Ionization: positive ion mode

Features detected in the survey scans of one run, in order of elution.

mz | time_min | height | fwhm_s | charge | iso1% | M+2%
243.881 | 14.42 | 4.0e1 | 6 | - | - | -
110.014 | 14.42 | 2.3e1 | 27 | - | - | -
646.611 | 14.42 | 1.5e1 | 6 | - | - | -
113.012 | 14.43 | 4.2e1 | 27 | - | - | -
142.990 | 14.43 | 2.0e1 | 9 | - | - | -
613.206 | 14.43 | 1.9e1 | 3 | - | - | -
965.514 | 14.43 | 1.9e1 | 5 | - | - | -
578.178 | 14.44 | 2.2e1 | 5 | - | - | -
464.416 | 14.45 | 2.1e1 | 8 | - | - | -
138.971 | 14.45 | 1.5e1 | 7 | - | - | -
271.092 | 14.46 | 3.3e1 | 14 | - | - | -
483.256 | 14.46 | 3.1e1 | 9 | - | - | -
578.548 | 14.46 | 2.6e1 | 2 | - | - | -
544.480 | 14.46 | 2.0e1 | 4 | - | - | -
618.568 | 14.46 | 1.9e1 | 5 | - | - | -
520.470 | 14.46 | 1.9e1 | 9 | - | - | -
542.184 | 14.47 | 2.2e1 | 4 | - | - | -
630.584 | 14.47 | 1.9e1 | 5 | - | - | -
540.543 | 14.47 | 1.9e1 | 3 | - | - | -
165.986 | 14.48 | 1.4e1 | 6 | - | - | -
367.182 | 14.49 | 3.2e1 | 5 | - | - | -
596.604 | 14.49 | 1.9e1 | 4 | - | - | -
538.522 | 14.49 | 2.5e1 | 4 | - | - | -
157.079 | 14.49 | 2.2e1 | 8 | - | - | -
639.114 | 14.49 | 2.1e1 | 5 | - | - | -
466.421 | 14.50 | 2.7e1 | 7 | - | - | -
312.258 | 14.50 | 2.5e1 | 10 | - | - | -
111.518 | 14.51 | 4.0e1 | 6 | - | - | -
580.558 | 14.51 | 2.2e1 | 5 | - | - | -
456.447 | 14.51 | 1.6e1 | 6 | - | - | -
243.883 | 14.52 | 4.8e1 | 10 | - | - | -
536.502 | 14.52 | 2.3e1 | 6 | - | - | -
145.953 | 14.52 | 2.2e1 | 8 | - | - | -
290.603 | 14.52 | 1.9e1 | 3 | - | - | -
648.617 | 14.52 | 1.9e1 | 5 | - | - | -
478.413 | 14.52 | 1.5e1 | 4 | - | - | -
101.066 | 14.53 | 2.9e1 | 7 | - | - | -
142.985 | 14.54 | 2.1e1 | 10 | - | - | -
538.516 | 14.54 | 2.1e1 | 5 | - | - | -
490.430 | 14.54 | 1.9e1 | 5 | - | - | -
534.496 | 14.55 | 2.2e1 | 5 | - | - | -
504.436 | 14.55 | 1.9e1 | 4 | - | - | -
241.874 | 14.55 | 1.7e1 | 8 | - | - | -
314.271 | 14.56 | 6.1e1 | 2 | - | - | -
223.981 | 14.56 | 2.8e1 | 7 | - | - | -
492.448 | 14.56 | 2.7e1 | 11 | - | - | -
494.462 | 14.56 | 2.7e1 | 5 | - | - | -
610.603 | 14.56 | 2.1e1 | 4 | - | - | -
506.242 | 14.57 | 6.8e1 | 9 | - | - | -
539.178 | 14.58 | 7.8e1 | 3 | - | - | -
564.527 | 14.58 | 2.4e1 | 4 | - | - | -
548.495 | 14.58 | 2.1e1 | 4 | - | - | -
623.598 | 14.58 | 1.4e1 | 5 | - | - | -
485.271 | 14.59 | 5.4e1 | 3 | - | - | -
449.258 | 14.59 | 4.7e1 | 7 | - | - | -
506.463 | 14.59 | 2.8e1 | 6 | - | - | -
592.565 | 14.59 | 2.5e1 | 7 | - | - | -
512.484 | 14.59 | 2.1e1 | 3 | - | - | -
991.536 | 14.59 | 1.6e1 | 6 | - | - | -
508.264 | 14.60 | 5.9e1 | 3 | - | - | -
527.221 | 14.60 | 2.7e1 | 7 | - | - | -
552.532 | 14.60 | 2.7e1 | 3 | - | - | -
478.420 | 14.60 | 2.3e1 | 4 | - | - | -
624.642 | 14.60 | 1.7e1 | 6 | - | - | -
571.451 | 14.60 | 2.4e1 | 4 | - | - | -
967.528 | 14.60 | 2.3e1 | 7 | - | - | -
291.607 | 14.60 | 2.0e1 | 9 | - | - | -
580.193 | 14.60 | 1.9e1 | 6 | - | - | -
257.258 | 14.61 | 5.6e1 | 4 | - | - | -
270.088 | 14.61 | 3.9e1 | 9 | - | - | -
483.264 | 14.61 | 2.4e1 | 7 | - | - | -
967.506 | 14.61 | 2.3e1 | 4 | - | - | -
602.545 | 14.61 | 1.8e1 | 7 | - | - | -
140.992 | 14.62 | 4.4e1 | 4 | - | - | -
596.602 | 14.62 | 2.2e1 | 5 | - | - | -
495.454 | 14.62 | 1.7e1 | 7 | - | - | -
508.472 | 14.63 | 4.4e1 | 6 | - | - | -
468.269 | 14.63 | 2.7e1 | 8 | - | - | -
641.119 | 14.63 | 2.2e1 | 6 | - | - | -
588.524 | 14.63 | 2.1e1 | 5 | - | - | -
521.476 | 14.63 | 1.6e1 | 9 | - | - | -
243.878 | 14.64 | 5.2e1 | 11 | - | - | -
141.982 | 14.64 | 2.8e1 | 5 | - | - | -
321.184 | 14.64 | 2.0e1 | 3 | - | - | -
539.525 | 14.64 | 1.5e1 | 5 | - | - | -
448.249 | 14.65 | 4.1e1 | 6 | - | - | -
540.184 | 14.65 | 2.7e1 | 4 | - | - | -
969.545 | 14.65 | 2.6e1 | 8 | - | - | -
518.446 | 14.65 | 2.4e1 | 5 | - | - | -
284.905 | 14.65 | 2.0e1 | 6 | - | - | -
165.988 | 14.65 | 1.8e1 | 8 | - | - | -
241.876 | 14.65 | 1.6e1 | 5 | - | - | -
142.989 | 14.65 | 2.3e1 | 5 | - | - | -
525.508 | 14.65 | 1.7e1 | 4 | - | - | -
535.475 | 14.65 | 1.5e1 | 5 | - | - | -
606.577 | 14.66 | 2.3e1 | 11 | - | - | -
443.318 | 14.66 | 2.1e1 | 6 | - | - | -
765.433 | 14.66 | 1.5e1 | 4 | - | - | -
493.442 | 14.66 | 1.5e1 | 4 | - | - | -
578.549 | 14.67 | 3.3e1 | 13 | - | - | -
